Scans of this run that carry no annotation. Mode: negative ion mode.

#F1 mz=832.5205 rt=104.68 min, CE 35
786.4360(100)

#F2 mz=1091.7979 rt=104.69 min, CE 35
714.9119(18)
727.2994(13)
761.5654(21)
1028.7043(13)
1045.3000(100)
1046.1477(31)
1046.8486(68)
1053.3545(26)
1055.6460(47)
1072.6254(12)

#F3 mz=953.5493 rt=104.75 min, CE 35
699.6413(67)
937.8940(100)

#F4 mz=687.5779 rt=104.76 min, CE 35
629.3740(5)
642.0953(48)
642.7734(100)
643.7228(3)
644.5073(3)
651.7317(3)
670.5764(6)
671.5698(6)

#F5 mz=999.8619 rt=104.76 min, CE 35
358.3604(14)
567.8553(12)
779.2793(10)
865.7430(39)
894.7241(17)
939.9762(34)
955.7573(14)
957.7615(47)
983.6494(100)
984.9108(10)

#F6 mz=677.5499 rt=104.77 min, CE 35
593.0188(51)
613.0240(91)
615.6417(52)
617.5353(18)
631.7270(25)
632.7548(27)
633.7065(60)
641.5342(25)
658.8479(23)
659.6848(100)

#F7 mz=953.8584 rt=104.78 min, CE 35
699.6559(81)
937.8786(100)

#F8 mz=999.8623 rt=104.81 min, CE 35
605.6976(16)
729.4108(7)
745.5452(31)
955.8162(18)
957.6982(13)
967.3209(12)
981.0446(42)
981.7649(100)
982.4343(81)
991.4581(10)

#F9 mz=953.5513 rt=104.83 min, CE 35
699.6642(77)
869.7559(3)
935.6411(4)
937.8584(100)

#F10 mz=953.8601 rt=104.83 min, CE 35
699.6224(97)
937.8311(100)

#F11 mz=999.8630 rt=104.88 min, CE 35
751.0763(23)
779.2469(25)
785.1295(29)
823.6509(14)
911.7291(16)
955.8359(96)
980.9846(82)
981.7230(93)
982.7548(100)
984.3109(26)

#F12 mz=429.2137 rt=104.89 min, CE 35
143.9404(12)
158.9338(19)
160.8883(11)
175.9871(12)
176.9165(9)
393.2618(27)
396.3026(15)
410.6891(33)
411.3950(100)
414.3303(22)

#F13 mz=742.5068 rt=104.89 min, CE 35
412.3404(100)
724.6111(11)

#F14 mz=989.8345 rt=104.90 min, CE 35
276.9575(49)
470.6996(53)
790.0409(47)
795.6809(31)
855.4813(100)
909.4337(49)
929.4292(49)
930.1602(36)
945.4377(57)
972.7368(67)

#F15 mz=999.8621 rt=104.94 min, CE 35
601.1447(9)
792.9005(5)
911.5638(11)
916.5040(5)
928.9460(11)
956.0697(11)
963.6765(5)
979.6829(17)
981.8276(100)
982.5625(23)

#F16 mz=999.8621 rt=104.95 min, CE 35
531.5084(21)
721.0429(13)
781.3633(23)
832.7117(9)
881.5874(15)
938.6887(13)
940.1924(14)
966.2546(42)
982.5278(100)
983.5322(89)

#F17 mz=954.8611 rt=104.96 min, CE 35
699.8177(33)
700.6894(45)
938.1860(6)
938.8433(100)

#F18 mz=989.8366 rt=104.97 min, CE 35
489.8898(24)
563.0598(32)
735.9205(29)
877.4856(28)
903.9933(34)
927.2615(32)
929.8270(25)
945.6848(100)
971.9149(43)
974.6128(27)

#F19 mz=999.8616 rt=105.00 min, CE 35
670.5997(9)
733.7977(8)
771.3961(9)
913.0337(13)
965.0356(20)
968.8593(11)
969.6929(15)
982.5068(100)
983.4120(45)
984.2502(12)

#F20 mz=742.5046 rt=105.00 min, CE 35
412.2001(100)
697.4915(5)
724.5671(11)

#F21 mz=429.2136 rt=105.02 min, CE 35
143.8320(13)
158.8537(11)
160.9194(7)
161.9443(6)
175.9682(11)
393.2628(18)
396.3233(8)
410.3902(10)
411.2826(100)
414.2953(21)

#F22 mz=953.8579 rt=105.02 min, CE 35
699.7636(32)
700.6426(60)
918.4765(3)
937.3958(3)
938.8996(100)

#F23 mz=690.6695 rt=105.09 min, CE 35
595.5428(14)
606.3843(15)
617.3768(21)
635.4225(17)
637.6836(11)
646.3818(24)
647.2604(22)
647.9118(10)
656.4791(12)
667.3615(100)

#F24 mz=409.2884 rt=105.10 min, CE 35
334.8274(5)
362.8853(4)
364.8028(100)
365.8712(4)
391.3047(3)

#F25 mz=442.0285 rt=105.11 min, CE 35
310.3137(27)
313.2347(55)
382.0061(30)
389.9576(39)
394.9931(29)
396.3097(23)
398.0127(100)
398.9822(76)
408.1610(25)
415.2952(33)

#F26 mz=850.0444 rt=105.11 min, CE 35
704.0889(71)
760.2241(55)
764.2087(86)
776.5244(35)
792.6209(25)
797.4077(23)
803.7623(72)
806.0073(100)
808.7626(27)
831.4989(31)

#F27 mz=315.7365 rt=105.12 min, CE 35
147.0105(17)
153.0059(18)
178.0391(15)
241.2244(14)
243.2946(31)
270.9804(100)
271.8283(73)
287.2977(14)
297.2189(69)
300.1251(27)

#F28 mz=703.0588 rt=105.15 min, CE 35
617.0765(100)
634.8732(15)
658.3481(3)
659.0239(18)
680.8604(4)

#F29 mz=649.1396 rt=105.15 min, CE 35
574.7554(27)
602.7139(63)
604.6697(74)
605.4323(72)
611.1407(31)
617.0855(100)
619.5533(39)
625.5012(46)
626.5298(38)
634.9360(33)

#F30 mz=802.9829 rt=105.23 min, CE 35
670.9647(33)
712.9445(27)
716.8616(35)
756.9200(100)
758.3083(3)
758.9784(18)

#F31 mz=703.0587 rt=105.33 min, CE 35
616.9924(100)
634.0216(3)
635.0020(15)
658.0483(3)
659.0656(17)

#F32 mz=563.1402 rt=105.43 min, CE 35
269.1696(100)
431.2506(23)
443.1744(3)

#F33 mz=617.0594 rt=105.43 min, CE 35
269.1176(100)
347.1545(21)
383.1398(10)
395.0167(22)
425.0656(15)
485.0063(70)
497.1332(14)
573.0446(8)
585.1800(10)
598.9797(8)

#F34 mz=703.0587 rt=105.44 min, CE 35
616.1259(5)
617.0682(70)
618.1095(100)
634.9278(9)
635.9400(22)
658.0102(3)
659.0469(18)
660.0200(22)
680.9731(3)
686.3946(3)

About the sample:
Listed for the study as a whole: Petroselinum crispum, blank sample
MS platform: LTQ-FT (Thermo Fisher Scientific)
Sample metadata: tissue: shoot; cultivar: Paramount; treatment: greenhouse grown; organism: Petroselinum crispum
Project: LC-MS analysis of parsley
